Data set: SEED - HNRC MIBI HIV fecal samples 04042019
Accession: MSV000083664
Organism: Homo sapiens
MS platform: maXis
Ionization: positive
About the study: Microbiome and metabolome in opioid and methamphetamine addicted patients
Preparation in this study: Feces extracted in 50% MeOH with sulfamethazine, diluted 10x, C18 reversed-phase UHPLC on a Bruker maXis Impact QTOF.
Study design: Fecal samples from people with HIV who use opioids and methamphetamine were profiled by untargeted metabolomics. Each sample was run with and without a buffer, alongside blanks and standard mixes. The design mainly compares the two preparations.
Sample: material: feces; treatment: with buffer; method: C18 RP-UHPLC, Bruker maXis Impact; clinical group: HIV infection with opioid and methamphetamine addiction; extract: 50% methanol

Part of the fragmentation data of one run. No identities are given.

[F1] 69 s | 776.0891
m/z|intensidad
155.0681|28.8
156.0675|2.3
157.0446|3.0
644.0104|100.0
645.0172|11.9

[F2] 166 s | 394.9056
m/z|intensidad
70.0670|2.5
72.0826|2.9
84.0453|2.7
86.0962|7.3
112.0877|3.5
129.1019|3.1
165.0532|3.3
185.1665|4.7
216.0878|17.6
218.1021|2.7
226.1228|2.5
240.0894|12.4
300.1110|6.8
370.2381|2.7
393.1664|2.5
393.2114|100.0

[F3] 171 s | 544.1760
m/z|intensidad
70.0672|13.7
110.0712|28.1
136.0759|5.4
138.0903|38.1
182.0803|7.3
195.0885|11.5
279.1348|100.0
280.1376|14.2
306.1191|6.0
336.2038|19.3
372.0532|8.2
385.0874|6.2
390.0636|12.0
393.2209|6.9
403.0961|74.8
404.0985|23.3
407.0907|14.6
439.1592|16.5
440.1651|6.3
482.1990|6.2
510.1949|12.8
522.2699|7.9

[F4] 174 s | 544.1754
m/z|intensidad
124.0754|10.6
138.0918|44.4
139.0927|2.7
168.0645|6.2
279.1362|2.4
308.0913|8.4
312.0850|2.5
328.0301|2.2
344.0609|5.8
345.0652|2.9
372.0530|6.3
385.0856|13.0
386.0893|3.3
389.0821|2.3
390.0656|17.9
391.0699|5.1
403.0968|100.0
404.0995|18.7
405.0978|8.0
407.0935|14.5
408.0973|4.0
544.1722|3.0

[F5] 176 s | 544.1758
m/z|intensidad
70.0658|3.5
110.0702|4.2
124.0758|9.3
132.0795|3.6
138.0914|56.3
139.0938|4.6
168.0657|9.4
201.1196|6.0
308.0991|5.9
340.0755|4.4
344.0611|3.7
372.0516|10.6
385.0885|9.1
389.0852|3.5
390.0709|22.6
391.0666|4.8
403.0988|100.0
404.0939|15.0
405.0915|10.3
407.0874|21.2
408.0906|5.3

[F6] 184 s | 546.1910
m/z|intensidad
83.0868|2.2
86.0957|3.7
126.0930|4.1
129.1060|4.0
187.1434|2.1
308.1696|2.5
385.0844|14.3
386.0821|2.4
403.0961|100.0
404.1011|30.5
405.0946|9.3
546.1852|5.7

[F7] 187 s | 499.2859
m/z|intensidad
110.0723|2.2
187.1045|2.0
437.2339|2.7
438.2403|19.7
439.2394|3.3
496.2450|100.0
497.2463|34.1

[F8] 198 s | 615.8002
m/z|intensidad
70.0648|26.2
86.0975|29.9
110.0707|67.0
129.1024|57.0
136.0754|42.4
164.1169|24.6
166.0599|28.3
183.1135|28.0
200.1423|76.3
209.1385|49.5
220.9404|30.5
228.1363|26.2
237.1357|43.0
249.1643|33.0
285.1343|25.5
331.9576|25.9
389.1613|24.6
475.9862|45.2
514.3015|25.2
540.0027|100.0
558.0157|65.1
615.8066|24.3

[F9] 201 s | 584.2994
m/z|intensidad
86.0963|17.0
110.0713|14.6
120.0811|42.4
129.1031|21.4
165.0627|13.6
171.1127|14.9
182.0825|11.7
183.1188|12.0
187.1089|13.4
525.2914|44.8
558.0138|38.1
584.2949|100.0

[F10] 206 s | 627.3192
m/z|intensidad
84.0821|2.7
103.0396|1.6
129.1015|2.7
136.0752|1.6
215.1392|1.9
217.1422|2.7
307.0926|1.2
331.9568|2.1
542.0142|3.6
560.0249|2.0
569.3120|8.3
570.3171|3.9
624.0317|26.8
625.0390|6.7
627.3206|100.0

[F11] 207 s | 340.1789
m/z|intensidad
89.0605|60.1
133.0852|72.6
340.1767|100.0

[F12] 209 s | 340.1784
m/z|intensidad
103.0377|92.4
133.0880|83.2
163.0329|100.0
340.1745|68.9

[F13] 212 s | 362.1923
m/z|intensidad
89.0607|55.6
133.0867|36.1
177.1107|23.1
305.1519|13.9
362.1917|100.0

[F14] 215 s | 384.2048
m/z|intensidad
89.0620|17.4
120.0803|7.8
133.0849|24.2
177.1139|21.7
178.1198|8.7
260.1300|40.2
384.2068|100.0

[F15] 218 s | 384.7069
m/z|intensidad
86.0966|32.6
103.0388|56.9
177.1116|36.8
384.7079|100.0

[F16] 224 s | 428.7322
m/z|intensidad
89.0599|29.8
122.0649|5.4
133.0854|21.4
166.0895|7.5
177.1123|12.9
428.7336|100.0

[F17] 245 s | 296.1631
m/z|intensidad
106.0631|10.0
110.0601|36.8
124.0769|100.0
125.0849|33.6
126.0917|10.0
136.0757|18.6
164.0703|30.0
165.0750|9.8
180.1013|16.1
211.1226|17.5
212.1274|13.0
225.1388|21.0
226.1454|8.3
239.1514|6.4
269.1310|11.9
270.1372|13.2
271.1454|17.6
282.1359|8.6
283.1453|10.4
284.1498|6.2
285.1608|47.7
286.1657|10.4

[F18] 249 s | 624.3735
m/z|intensidad
393.9718|2.8
455.9866|2.2
475.9944|2.7
477.9894|4.4
540.0068|12.5
558.0161|3.4
622.0291|100.0

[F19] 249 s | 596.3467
m/z|intensidad
285.1622|3.0
343.1656|42.5
344.1727|100.0
345.1785|47.0
346.1841|9.2
468.2501|15.1
469.2555|15.5
470.2651|31.0
471.2692|8.6
593.3318|22.6
594.3367|12.7
596.3521|6.3

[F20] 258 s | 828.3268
m/z|intensidad
301.1559|100.0
302.1585|18.4
303.1591|2.2
403.0978|10.6
404.0977|2.8
528.1793|8.2
529.1866|2.3

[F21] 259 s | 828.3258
m/z|intensidad
301.1553|100.0
302.1588|22.4
303.1594|2.2
403.0966|11.7
404.1014|2.0
528.1793|4.5

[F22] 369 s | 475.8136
m/z|intensidad
89.0612|94.1
121.0676|12.2
133.0889|100.0
134.0907|14.2
144.0790|24.5
147.0843|61.1
177.1165|31.3
191.1101|29.5
199.1008|16.9
243.1256|11.3
259.2099|21.9
261.1366|20.9
305.1614|54.6
333.1757|13.7
349.1920|43.2
350.1942|12.3
393.2187|58.3
407.2106|15.1
437.2439|82.3
438.2477|11.8
451.2379|44.8
465.2552|26.2

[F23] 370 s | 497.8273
m/z|intensidad
87.0458|10.0
89.0618|63.9
133.0891|100.0
144.0806|16.5
147.0836|34.7
166.0953|8.5
173.0987|10.2
177.1161|42.9
191.1099|24.5
199.0978|10.4
259.2108|10.0
261.1351|10.0
305.1640|19.4
349.1894|29.9
350.1948|8.5
393.2171|37.2
437.2440|50.9
451.2367|19.5
465.2547|8.7
481.2720|46.2
482.2769|10.7
495.2661|29.7

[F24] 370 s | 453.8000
m/z|intensidad
89.0621|100.0
102.0694|13.5
133.0892|97.0
147.0833|75.8
149.0975|14.2
155.0710|24.7
173.1024|20.0
177.1148|27.9
191.1087|22.0
217.1084|13.2
233.0722|17.1
243.1246|14.8
261.1371|37.6
277.1020|15.5
305.1638|46.6
349.1884|46.8
377.1996|20.2
393.2170|78.3
407.2155|26.1
421.2252|20.1
437.2420|54.3
451.2400|51.7

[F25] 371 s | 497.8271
m/z|intensidad
89.0617|100.0
102.0698|14.7
124.0828|13.9
133.0887|97.4
144.0797|16.9
147.0831|56.3
177.1154|68.8
191.1095|22.6
199.0977|13.0
221.1441|14.1
259.2100|13.0
261.1350|18.1
305.1635|28.6
349.1907|29.9
393.2185|37.1
437.2431|57.7
438.2489|14.0
451.2396|22.7
465.2578|14.1
481.2702|66.4
482.2745|15.7
495.2653|35.0

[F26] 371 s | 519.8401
m/z|intensidad
89.0619|79.0
102.0693|11.2
124.0822|9.4
133.0887|100.0
134.0917|13.0
144.0797|22.8
147.0841|40.1
166.0932|17.7
173.0999|10.2
177.1159|51.6
184.0779|16.4
191.1109|18.6
221.1430|12.6
259.2123|15.3
305.1650|16.7
349.1894|31.3
393.2182|27.8
437.2445|34.0
451.2410|17.3
481.2694|56.2
482.2732|10.6
495.2661|20.0

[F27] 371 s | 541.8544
m/z|intensidad
89.0614|77.8
133.0889|100.0
144.0803|19.1
147.0841|26.6
155.1025|10.1
166.0941|15.9
173.0999|11.1
177.1161|40.2
188.1075|10.6
191.1109|12.4
221.1420|17.2
259.2109|14.0
305.1626|11.3
349.1898|22.4
393.2173|23.1
437.2443|23.9
481.2711|29.4
482.2740|10.1
495.2658|16.1
525.3006|49.8
526.3016|12.8
539.2925|20.0

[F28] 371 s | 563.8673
m/z|intensidad
87.0455|12.3
89.0609|66.6
102.0698|15.6
124.0821|12.4
133.0880|100.0
144.0796|35.3
147.0830|22.9
155.1019|9.4
166.0939|27.9
177.1166|53.4
188.1064|10.3
191.1116|17.4
221.1433|11.0
259.2100|11.5
349.1923|10.7
393.2147|21.4
437.2454|24.1
481.2690|25.2
495.2680|13.0
522.3149|9.6
525.2988|40.8
539.2923|12.2

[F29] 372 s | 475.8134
m/z|intensidad
80.0554|15.6
89.0609|100.0
133.0878|85.6
147.0835|48.2
173.1009|36.7
177.1172|38.2
191.1102|25.7
217.1089|16.3
239.1575|18.7
243.1244|16.0
261.1356|21.1
305.1631|33.9
337.2820|62.8
349.1974|50.1
350.1913|15.1
393.2128|34.8
407.2087|18.7
437.2453|70.8
438.2446|24.1
451.2459|27.6
465.2622|16.6
473.2807|36.9

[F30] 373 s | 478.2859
m/z|intensidad
133.0862|17.0
147.0797|11.5
156.0777|5.5
261.1374|5.8
283.7753|11.5
287.1450|6.3
305.1548|5.6
310.1834|5.4
337.2793|9.0
349.1931|8.2
393.2094|7.3
407.2004|7.9
437.2352|18.0
451.2274|6.0
465.2537|6.9
478.2822|100.0

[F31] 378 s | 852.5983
m/z|intensidad
272.2225|2.3
310.1706|13.1
316.1869|100.0
328.1797|9.4
399.2171|6.3
493.4055|2.9
537.3954|5.1
581.3837|62.9
582.3868|21.4
583.3887|3.8
757.4705|11.1
758.4734|4.5

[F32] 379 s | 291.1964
m/z|intensidad
72.9610|6.7
81.9971|17.5
112.0370|6.9
112.9780|6.5
128.0022|18.7
142.9877|13.3
146.0154|10.4
217.0478|12.7
221.1219|6.1
223.1375|54.3
225.1526|13.3
239.1309|10.2
241.1467|24.5
243.1640|6.2
259.1587|7.3
264.1691|7.4
266.1377|6.5
266.1813|100.0
267.1823|26.9
282.1789|6.6
284.1894|68.2
285.1956|10.8

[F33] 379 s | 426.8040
m/z|intensidad
90.0560|30.6
142.9915|4.5
223.1376|23.8
225.1559|8.0
241.1496|10.9
243.1638|5.9
259.1558|5.4
266.1802|100.0
267.1862|16.1
272.2245|12.0
273.2239|4.2
284.1917|64.5
285.1960|12.1
302.2004|23.7
310.1703|93.3
311.1734|17.4
316.1864|5.1
328.1791|58.5
329.1803|10.3
337.2205|4.9
355.2276|5.0
399.2204|6.1

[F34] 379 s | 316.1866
m/z|intensidad
133.1019|4.6
147.1175|2.9
201.1630|4.2
218.1898|3.1
272.1934|10.2
283.2434|3.0
316.1866|100.0

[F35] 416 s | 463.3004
m/z|intensidad
95.0863|2.1
337.1596|3.5
415.2451|3.2
460.2675|2.2
461.2903|7.3
463.3033|100.0

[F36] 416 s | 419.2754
m/z|intensidad
416.7534|4.7
419.2770|100.0

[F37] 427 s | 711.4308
m/z|intensidad
709.4384|2.4
711.4285|100.0

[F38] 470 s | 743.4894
m/z|intensidad
128.9541|3.1
156.0849|2.9
519.2775|2.8
743.4947|100.0

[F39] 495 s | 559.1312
m/z|intensidad
207.0348|3.9
209.0308|3.2
223.0595|4.7
224.0651|4.0
225.0593|10.1
268.0018|3.3
268.9982|4.9
269.9885|2.4
281.0533|3.4
282.0530|5.6
283.0543|4.8
285.0096|2.2
287.0112|3.0
299.0645|2.6
300.0614|3.7
301.0628|6.2
301.2134|2.5
355.0697|3.3
356.0705|5.2
357.0727|11.0
358.0683|4.9
559.1310|100.0

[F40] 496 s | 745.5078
m/z|intensidad
133.0854|2.0
745.5070|100.0

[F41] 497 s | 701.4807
m/z|intensidad
184.0757|1.0
310.2820|1.3
311.2848|0.9
701.4817|100.0

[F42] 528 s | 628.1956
m/z|intensidad
73.0474|9.2
147.0663|8.6
149.0462|10.6
207.0336|22.6
223.0641|47.2
224.0654|11.9
225.0449|17.9
267.0000|38.5
268.0018|9.8
281.0527|49.9
282.0532|8.8
285.0109|22.9
297.0834|9.2
299.0613|20.1
341.0197|20.5
342.0201|8.5
355.0712|100.0
356.0732|42.7
357.0697|19.5
359.0274|13.3
371.1007|18.5
429.0881|8.7

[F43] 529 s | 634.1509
m/z|intensidad
73.0474|3.9
207.0334|2.1
223.0646|5.8
225.0633|4.2
269.0009|1.9
281.0498|5.9
282.0547|3.0
283.0531|2.7
284.0463|2.4
299.0607|2.6
343.0149|3.6
344.0150|2.5
355.0723|2.1
356.0725|5.0
357.0707|10.3
358.0718|5.7
359.0667|3.1
361.0273|2.7
372.1092|2.0
373.1012|4.1
374.1019|2.0
634.1519|100.0

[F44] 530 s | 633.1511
m/z|intensidad
73.0470|3.6
223.0626|5.7
224.0673|3.6
225.0620|8.9
267.0001|5.9
268.0015|3.8
268.9986|6.0
281.0542|6.4
283.0514|5.8
284.0575|3.4
287.0107|4.1
299.0642|5.8
301.0657|3.2
341.0191|3.2
355.0680|11.5
356.0691|10.2
357.0692|17.0
358.0723|5.2
360.0309|3.2
373.1005|4.4
374.1006|3.2
633.1515|100.0

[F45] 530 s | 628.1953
m/z|intensidad
73.0483|22.7
207.0336|14.7
223.0642|63.3
224.0684|6.2
225.0449|18.3
267.0021|34.2
281.0511|44.6
282.0537|9.7
285.0114|33.9
297.0846|5.9
299.0645|26.6
300.0644|14.4
341.0189|21.6
355.0701|100.0
356.0708|41.8
357.0692|28.2
359.0280|10.5
371.1016|19.7
372.1006|7.7
373.0973|6.1
429.0988|9.8
625.3923|18.1

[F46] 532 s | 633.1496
m/z|intensidad
207.0330|6.4
223.0615|5.0
224.0635|6.2
268.9952|10.1
282.0538|6.4
283.0511|4.7
287.0052|6.0
341.0156|4.1
342.0219|5.0
355.0692|8.9
356.0754|6.4
357.0712|14.7
358.0704|5.5
361.0192|6.0
633.1512|100.0

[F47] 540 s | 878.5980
m/z|intensidad
89.0599|2.6
254.2121|2.5
255.2158|4.3
878.5960|100.0

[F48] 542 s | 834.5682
m/z|intensidad
144.0792|0.9
166.0918|1.0
574.5139|0.9
834.5710|100.0

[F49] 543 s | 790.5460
m/z|intensidad
133.0850|1.0
255.2155|0.9
790.5433|100.0

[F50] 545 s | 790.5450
m/z|intensidad
89.0595|2.4
133.0863|2.9
177.1135|3.0
790.5440|100.0

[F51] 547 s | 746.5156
m/z|intensidad
89.0610|1.4
133.0865|1.5
184.8879|1.3
746.5190|100.0

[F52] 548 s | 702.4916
m/z|intensidad
249.2087|1.2
306.2812|3.3
342.7809|1.4
702.4924|100.0

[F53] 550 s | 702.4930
m/z|intensidad
184.8907|2.1
206.8926|1.7
306.2798|3.1
404.7429|1.9
449.2914|1.8
702.4915|100.0

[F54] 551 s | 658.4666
m/z|intensidad
184.8922|3.5
287.2020|1.4
658.4645|100.0

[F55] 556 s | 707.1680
m/z|intensidad
184.8881|4.7
223.0625|4.8
224.0680|4.0
355.0655|4.4
356.0717|7.2
358.0717|4.2
404.7671|4.6
431.0920|4.8
707.1697|100.0

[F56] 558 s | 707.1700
m/z|intensidad
184.8925|2.5
223.0661|5.6
224.0668|1.9
225.0584|3.1
267.0001|2.0
268.9987|3.0
281.0528|3.3
282.0566|3.7
283.0444|3.0
299.0622|3.0
300.0613|2.9
301.0600|3.6
342.7733|1.7
343.0121|3.0
355.0734|8.3
356.0753|2.8
357.0674|11.8
359.0272|2.6
371.0995|2.0
373.0954|2.2
431.0825|3.8
707.1683|100.0

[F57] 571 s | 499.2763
m/z|intensidad
90.9775|4.8
132.9877|5.0
184.8902|12.7
242.8537|4.2
499.2762|100.0

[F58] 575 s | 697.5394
m/z|intensidad
80.9470|4.5
323.2564|4.9
324.2642|5.0
342.7708|4.2
398.2786|5.1
697.5375|100.0

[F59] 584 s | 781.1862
m/z|intensidad
73.0468|3.0
206.8922|2.3
223.0633|5.3
266.9996|2.2
267.9987|2.2
281.0529|5.6
282.0536|2.0
285.0170|3.1
299.0642|3.2
342.7780|2.1
343.0180|4.6
355.0721|11.1
356.0688|11.9
357.0709|9.2
358.0707|3.5
361.0240|3.0
371.0999|5.4
372.1073|2.5
373.0983|3.5
430.0864|3.5
431.0885|2.7
781.1883|100.0

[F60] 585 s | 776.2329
m/z|intensidad
149.0449|8.9
223.0645|23.3
267.0007|23.7
281.0528|34.9
282.0517|10.4
285.0128|18.0
299.0632|16.7
300.0692|8.3
341.0186|15.6
342.0173|13.6
343.0138|7.7
355.0717|100.0
356.0683|40.8
357.0696|17.0
359.0266|14.3
371.1045|23.1
372.1018|8.8
373.0953|9.6
415.0346|11.5
429.0882|19.7
430.0940|9.0
431.0894|8.1

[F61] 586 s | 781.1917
m/z|intensidad
216.9255|6.2
223.0633|3.8
281.0515|4.8
342.7706|5.1
355.0692|10.7
356.0784|8.6
357.0697|10.5
359.0338|4.8
371.1099|4.2
373.1041|7.2
781.1852|100.0

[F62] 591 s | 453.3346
m/z|intensidad
90.9758|3.8
184.8892|11.9
187.0368|100.0
188.0401|13.7
450.2920|8.4
453.3360|17.8

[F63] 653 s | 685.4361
m/z|intensidad
685.4363|100.0

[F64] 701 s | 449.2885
m/z|intensidad
187.0384|8.8
316.1833|5.4
449.2890|100.0

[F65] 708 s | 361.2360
m/z|intensidad
90.9730|5.7
158.9639|6.0
361.2346|100.0

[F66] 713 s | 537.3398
m/z|intensidad
90.9780|6.5
162.9930|5.6
282.2803|47.9
283.2904|4.2
299.3070|5.4
537.3403|100.0
